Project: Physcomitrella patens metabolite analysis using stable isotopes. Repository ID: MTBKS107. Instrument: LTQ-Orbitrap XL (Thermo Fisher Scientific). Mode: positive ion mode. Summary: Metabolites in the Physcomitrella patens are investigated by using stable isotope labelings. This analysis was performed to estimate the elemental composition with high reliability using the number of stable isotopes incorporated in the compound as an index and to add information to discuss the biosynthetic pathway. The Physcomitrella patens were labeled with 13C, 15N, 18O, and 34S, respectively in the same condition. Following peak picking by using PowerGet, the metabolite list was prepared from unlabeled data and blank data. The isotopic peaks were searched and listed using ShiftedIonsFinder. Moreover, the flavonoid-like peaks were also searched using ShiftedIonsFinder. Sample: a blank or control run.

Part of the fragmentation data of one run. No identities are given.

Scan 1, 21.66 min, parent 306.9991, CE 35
265.865 (100) / 282.865 (2) / 288.966 (2)

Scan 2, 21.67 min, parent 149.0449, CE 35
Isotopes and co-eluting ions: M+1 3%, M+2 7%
121.052 (2) / 131.197 (2) / 132.994 (100)

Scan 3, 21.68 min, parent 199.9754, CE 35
74.076 (7) / 100.077 (3) / 159.056 (100) / 176.848 (3)

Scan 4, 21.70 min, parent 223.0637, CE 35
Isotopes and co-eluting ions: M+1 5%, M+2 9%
152.201 (1) / 182.998 (11) / 195.161 (2) / 205.138 (3) / 207.054 (100) / 208.077 (22) / 209.089 (11) / 210.015 (2)

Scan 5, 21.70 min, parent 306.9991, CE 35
265.895 (100) / 282.861 (2)

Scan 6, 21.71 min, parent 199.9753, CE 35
100.060 (3) / 158.944 (100) / 176.820 (3)

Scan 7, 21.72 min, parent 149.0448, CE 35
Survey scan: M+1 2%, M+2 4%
93.067 (1) / 131.118 (2) / 133.049 (100)

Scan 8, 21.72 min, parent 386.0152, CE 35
323.741 (2) / 325.021 (1) / 338.068 (6) / 339.003 (18) / 340.290 (4) / 341.167 (8) / 344.807 (3) / 350.074 (53) / 353.132 (55) / 354.977 (34) / 356.134 (2) / 356.919 (2) / 367.236 (13) / 367.904 (44) / 369.078 (12) / 370.855 (100) / 372.227 (4) / 372.939 (1)

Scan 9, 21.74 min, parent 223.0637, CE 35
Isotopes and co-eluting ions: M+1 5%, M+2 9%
183.085 (11) / 195.144 (2) / 200.939 (1) / 205.153 (3) / 207.065 (100) / 208.096 (21) / 209.109 (11) / 210.106 (2)

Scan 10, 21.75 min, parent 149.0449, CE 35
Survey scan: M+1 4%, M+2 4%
93.130 (1) / 133.098 (100)

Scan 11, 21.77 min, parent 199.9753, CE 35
74.072 (8) / 100.154 (3) / 158.978 (100) / 176.815 (3)

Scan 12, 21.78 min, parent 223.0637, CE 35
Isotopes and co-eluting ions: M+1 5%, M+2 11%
183.071 (10) / 195.120 (1) / 205.164 (3) / 207.061 (100) / 208.069 (22) / 209.085 (10) / 210.085 (2)
